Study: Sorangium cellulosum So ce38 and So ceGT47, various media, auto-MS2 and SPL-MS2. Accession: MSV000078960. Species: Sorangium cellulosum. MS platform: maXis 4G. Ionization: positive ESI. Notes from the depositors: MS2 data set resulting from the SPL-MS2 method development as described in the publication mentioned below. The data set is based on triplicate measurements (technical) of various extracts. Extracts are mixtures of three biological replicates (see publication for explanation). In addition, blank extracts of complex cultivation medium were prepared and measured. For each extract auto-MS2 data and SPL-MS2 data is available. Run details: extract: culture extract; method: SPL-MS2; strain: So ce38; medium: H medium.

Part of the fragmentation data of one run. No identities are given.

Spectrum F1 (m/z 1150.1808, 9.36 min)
MAIN PEAKS: 271.117 321.154 349.221
OTHER PEAKS: 171.138 189.149 272.120 281.174 289.128 303.143 322.157 350.224 481.225

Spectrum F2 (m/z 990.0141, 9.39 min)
MAIN PEAKS: 171.138 271.116 321.154 349.221
OTHER PEAKS: 161.081 189.148 227.088 247.960 253.110 257.102 272.120 281.174 285.132 289.125 303.142 322.159 323.157 350.224 441.253 481.231 779.656

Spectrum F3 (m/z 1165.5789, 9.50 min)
MAIN PEAKS: 171.138 189.149 271.117 321.153 337.148 349.220
OTHER PEAKS: 161.081 172.142 217.108 253.106 259.116 269.098 272.122 281.175 285.131 287.110 289.128 301.128 322.156 323.157 331.210 338.152 350.222 413.182 461.201 481.228 497.220 657.292

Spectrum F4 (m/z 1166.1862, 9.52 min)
MAIN PEAKS: 171.138 189.148 271.117 321.154 337.149 349.220
OTHER PEAKS: 161.081 172.141 190.150 217.107 253.105 269.102 281.174 285.132 287.110 289.126 301.125 303.141 322.158 323.158 338.152 350.223 429.175 461.202 481.225 497.220 943.518

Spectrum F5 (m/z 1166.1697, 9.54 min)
MAIN PEAKS: 171.138 189.148 271.117 321.153 322.159 337.149 349.222
OTHER PEAKS: 161.079 172.142 190.153 253.107 269.101 272.119 281.174 301.126 303.146 323.161 338.149 350.222 463.213 497.216 509.295 826.393 852.710 943.754 945.529 990.530 1005.508

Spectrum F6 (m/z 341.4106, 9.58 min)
MAIN PEAKS: 324.195 325.198
OTHER PEAKS: 156.082 158.060 170.096 172.076 182.059 182.097 184.112 196.112 198.091 198.127 200.071 202.087 208.112 210.127 217.097 222.090 240.103 240.137 264.174 266.189 268.206 280.205 282.184 295.216 306.187 326.200

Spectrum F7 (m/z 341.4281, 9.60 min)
MAIN PEAKS: 200.070 324.195
OTHER PEAKS: 156.081 158.061 184.111 196.112 198.091 202.086 214.085 217.097 240.102 241.108 264.175 266.188 268.205 269.210 282.185 295.215 306.185 325.199

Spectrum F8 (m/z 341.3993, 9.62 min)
MAIN PEAKS: 324.195 325.197
OTHER PEAKS: 156.081 158.061 182.097 184.114 196.112 198.126 200.071 202.085 208.111 210.128 214.086 217.097 226.121 240.103 240.139 241.110 254.115 264.177 266.189 267.197 268.207 269.211 282.184 283.185 326.198

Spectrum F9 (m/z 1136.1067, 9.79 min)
MAIN PEAKS: 271.117 289.129 307.138 321.154 349.220
OTHER PEAKS: 161.081 171.137 172.140 189.149 239.092 245.100 253.107 257.103 272.120 281.174 285.133 308.141 322.157 335.204 350.226 381.151 413.182 431.189 432.196 683.431 767.458 815.425 975.504

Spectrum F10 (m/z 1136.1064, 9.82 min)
MAIN PEAKS: 271.115 307.138 321.153 349.220
OTHER PEAKS: 161.081 171.138 189.148 239.094 245.103 253.107 257.100 272.121 281.176 285.134 289.128 304.150 308.142 322.155 323.160 335.204 350.223 414.180 431.189 467.212 767.450 975.500 1003.525 1004.532

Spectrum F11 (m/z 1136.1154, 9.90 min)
MAIN PEAKS: 171.138 253.107 257.101 271.116 307.137 321.153 335.208 349.222 431.189
OTHER PEAKS: 161.082 172.141 189.150 215.091 254.111 272.119 281.174 289.127 308.141 322.159 399.164 413.176 417.173 467.210 468.212 577.249 609.271 668.429 829.437

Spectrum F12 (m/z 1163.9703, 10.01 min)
MAIN PEAKS: 199.169 217.179 253.105 271.116 321.154
OTHER PEAKS: 161.081 171.139 200.172 218.184 254.107 272.118 289.127 290.129 303.145 307.138 309.207 322.156 323.160 337.148 349.223 363.241 377.252 378.252 413.177 431.190 432.194 467.210 468.209

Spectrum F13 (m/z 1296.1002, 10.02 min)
MAIN PEAKS: 199.169 217.179 271.117 289.128 307.137 321.154 377.252 439.180
OTHER PEAKS: 243.086 245.101 253.106 257.101 272.119 275.111 293.121 303.142 308.143 322.156 363.236 378.256 431.190 440.182 453.196 467.210 481.229 537.323 599.253 627.282

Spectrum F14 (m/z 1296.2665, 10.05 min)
MAIN PEAKS: 199.169 217.180 271.117 307.138 321.154 377.252 439.180
OTHER PEAKS: 225.076 239.093 245.102 253.107 257.102 272.119 275.112 289.127 293.122 303.144 309.204 322.157 363.237 378.256 417.175 431.189 440.183 453.193 467.210 481.226 599.252

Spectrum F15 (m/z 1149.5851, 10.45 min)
MAIN PEAKS: 171.138 271.117 321.154 349.222
OTHER PEAKS: 172.143 173.082 189.149 190.152 239.091 253.107 272.122 281.174 285.133 289.130 303.143 322.158 323.155 350.225 413.180 509.293

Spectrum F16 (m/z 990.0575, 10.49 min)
MAIN PEAKS: 171.138 189.148 271.117 321.153 322.158 349.222
OTHER PEAKS: 161.080 172.142 190.151 193.086 215.088 253.109 281.174 289.128 303.144 331.211 413.179

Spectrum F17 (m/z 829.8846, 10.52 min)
MAIN PEAKS: 171.138 271.117 321.154 322.157 349.222
OTHER PEAKS: 172.141 189.149 217.108 225.113 253.107 259.114 272.116 281.174 282.175 285.129 289.129 303.142 350.226 351.230 464.210

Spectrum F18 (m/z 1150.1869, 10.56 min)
MAIN PEAKS: 171.138 271.117 321.154 349.222
OTHER PEAKS: 172.140 189.147 272.120 289.138 303.146 307.136 320.052 322.156 350.227 431.188 481.226 486.068 509.296 558.745 560.856 572.336 599.177 669.369 674.299 684.293 831.451 842.062 853.615 857.475

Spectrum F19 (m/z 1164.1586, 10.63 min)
MAIN PEAKS: 199.168 217.180 271.117 307.137 321.153 377.252
OTHER PEAKS: 161.080 200.171 218.182 239.090 253.106 257.103 272.123 289.128 290.128 303.141 308.139 309.208 310.207 322.157 323.158 363.238 378.256 399.164 431.188 467.207 481.226 681.497

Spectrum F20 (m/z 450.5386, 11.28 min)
MAIN PEAKS: 175.147 303.231 304.235
OTHER PEAKS: 147.117 149.131 151.112 156.103 174.112 176.150 177.129 177.165 179.105 181.122 189.164 195.137 233.153 263.197 264.205 267.212 285.227 320.257 321.242 322.246 436.312

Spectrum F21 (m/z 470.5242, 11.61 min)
MAIN PEAKS: 341.209 448.305 449.306
OTHER PEAKS: 284.166 299.165 320.225 342.204 386.741

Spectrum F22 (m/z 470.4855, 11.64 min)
MAIN PEAKS: 341.207 366.238 448.305 449.313

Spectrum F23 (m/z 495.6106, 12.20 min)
MAIN PEAKS: 169.101 171.117 181.099 183.117 184.122 193.101 195.117 197.132 207.116 209.132 211.147 217.098 219.118 221.131 223.147 233.131 235.146 241.122 246.135 247.147 249.164 259.148 261.163 263.177 269.153 275.179 295.169 329.222

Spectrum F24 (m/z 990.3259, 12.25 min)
MAIN PEAKS: 159.119 171.116 181.101 195.116 197.131 209.132 211.146 219.117 221.133 235.147 247.146 271.148 285.161 287.183 289.192 295.168 297.157 297.181 301.194 307.168 319.166 381.257 435.299 494.310 495.323 496.324 497.334 789.485

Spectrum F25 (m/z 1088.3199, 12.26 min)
MAIN PEAKS: 495.324 496.326 989.642 990.642
OTHER PEAKS: 181.101 197.130 199.149 207.117 209.133 225.163 233.132 235.146 237.164 247.147 251.179 259.146 263.178 269.152 295.168 301.192 307.170 309.184 341.219 374.219 414.253 493.306 497.329 991.653

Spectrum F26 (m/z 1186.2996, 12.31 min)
MAIN PEAKS: 495.324 496.328
OTHER PEAKS: 183.117 195.115 199.149 207.116 209.132 223.148 225.163 235.147 247.148 249.163 277.190 283.169 287.181 289.195 295.168 308.172 309.184 341.225 345.185 361.218 389.246 401.246 415.259 497.330 989.638 990.648

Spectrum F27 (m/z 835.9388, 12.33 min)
MAIN PEAKS: 289.215 290.219 418.294
OTHER PEAKS: 156.102 175.150 263.201 419.298 420.303

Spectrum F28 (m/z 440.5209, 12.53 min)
MAIN PEAKS: 152.069 311.197 312.196

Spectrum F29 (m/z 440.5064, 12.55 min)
MAIN PEAKS: 284.162 311.196 418.294 419.300

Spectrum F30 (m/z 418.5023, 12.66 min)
MAIN PEAKS: 289.215 290.218
OTHER PEAKS: 156.102 159.114 161.133 173.131 203.140 215.178 253.198 271.205 291.224

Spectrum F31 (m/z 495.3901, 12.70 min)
MAIN PEAKS: 182.107 183.115 193.100 195.116 197.130 207.116 209.133 219.117 221.131 231.115 232.122 233.133 235.147 245.131 247.148 249.163 259.148 261.162 263.178 271.147 273.163 275.182 303.212 341.224 369.257 381.258 418.294 419.295

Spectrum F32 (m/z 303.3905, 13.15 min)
MAIN PEAKS: 175.148 243.620 244.618

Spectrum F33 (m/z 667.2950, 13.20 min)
MAIN PEAKS: 303.232 304.235 341.177 451.284 451.786 470.258 599.336
OTHER PEAKS: 211.778 263.200 305.238 342.182 452.290 471.256 600.340

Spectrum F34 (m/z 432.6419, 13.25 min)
MAIN PEAKS: 303.232 304.234
OTHER PEAKS: 147.118 156.102 175.148 189.163 285.221 305.238

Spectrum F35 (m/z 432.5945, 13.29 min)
MAIN PEAKS: 303.231 304.234
OTHER PEAKS: 147.115 156.102 175.148 176.150 187.148 189.164 195.136 248.171 267.210 305.238

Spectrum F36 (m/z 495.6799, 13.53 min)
MAIN PEAKS: 181.101 183.116 193.102 195.118 201.163 207.117 209.133 211.148 219.117 221.132 223.147 231.115 233.133 235.146 247.148 249.163 258.138 259.147 261.163 262.169 269.153 274.167 275.180 277.193 311.180 343.241 381.256 382.261

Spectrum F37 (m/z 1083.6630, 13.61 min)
MAIN PEAKS: 553.327 554.330
OTHER PEAKS: 432.310 433.311 495.324 496.329 551.310 555.332 984.638 1079.715 1083.677

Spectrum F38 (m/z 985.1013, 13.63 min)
MAIN PEAKS: 454.292 455.294
OTHER PEAKS: 303.231 304.234 432.309 433.312 456.297 495.325 513.329 553.323

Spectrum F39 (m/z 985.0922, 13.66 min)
MAIN PEAKS: 454.292 455.296
OTHER PEAKS: 303.231 304.235 432.308 433.316 456.302 495.326 496.320 511.319 553.327 554.334 835.750 885.586

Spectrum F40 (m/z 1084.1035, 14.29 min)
MAIN PEAKS: 553.327 554.329
OTHER PEAKS: 249.166 553.285 555.333

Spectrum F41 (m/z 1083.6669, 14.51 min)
MAIN PEAKS: 553.327 554.330
OTHER PEAKS: 483.305 491.326 492.331 555.332

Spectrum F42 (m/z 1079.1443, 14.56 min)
MAIN PEAKS: 553.327 554.331
OTHER PEAKS: 285.186 491.327 492.327 495.325 496.327 509.339 513.333 535.316 555.333

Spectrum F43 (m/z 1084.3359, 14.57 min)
MAIN PEAKS: 553.327 554.330
OTHER PEAKS: 491.327 492.329 509.337 535.316 555.335

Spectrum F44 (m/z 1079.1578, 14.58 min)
MAIN PEAKS: 553.327 554.330
OTHER PEAKS: 269.154 491.328 492.332 495.324 509.339 535.317 536.319 555.333

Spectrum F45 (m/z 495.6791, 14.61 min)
MAIN PEAKS: 183.117 193.101 195.117 197.132 207.117 208.122 209.132 211.148 219.117 221.131 223.148 225.165 233.132 235.148 245.133 247.148 249.164 259.148 261.164 285.162 287.178 301.195 313.191 327.210 341.226 381.257 382.262 401.246

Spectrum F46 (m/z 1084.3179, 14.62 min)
MAIN PEAKS: 553.328 554.330
OTHER PEAKS: 491.327 492.330 509.335 535.317 536.318 555.333

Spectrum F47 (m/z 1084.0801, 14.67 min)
MAIN PEAKS: 553.327 554.330
OTHER PEAKS: 491.325 492.328 496.329 509.340 535.315 536.318 554.411 555.330 556.341

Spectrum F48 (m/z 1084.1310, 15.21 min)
MAIN PEAKS: 553.327 554.330
OTHER PEAKS: 491.327 492.331 495.324 535.317 536.322 551.311 555.331 556.340

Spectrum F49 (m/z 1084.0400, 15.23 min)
MAIN PEAKS: 553.327 554.330
OTHER PEAKS: 491.326 492.331 509.340 535.316 551.313 555.332

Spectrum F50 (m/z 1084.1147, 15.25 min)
MAIN PEAKS: 553.327 554.330
OTHER PEAKS: 491.328 492.331 496.330 509.336 535.318 536.320 551.312 552.315 555.333

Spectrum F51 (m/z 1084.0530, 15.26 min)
MAIN PEAKS: 553.327 554.329
OTHER PEAKS: 491.327 492.335 495.324 496.327 513.336 535.313 536.320 551.312 552.314 555.330 556.347 782.561
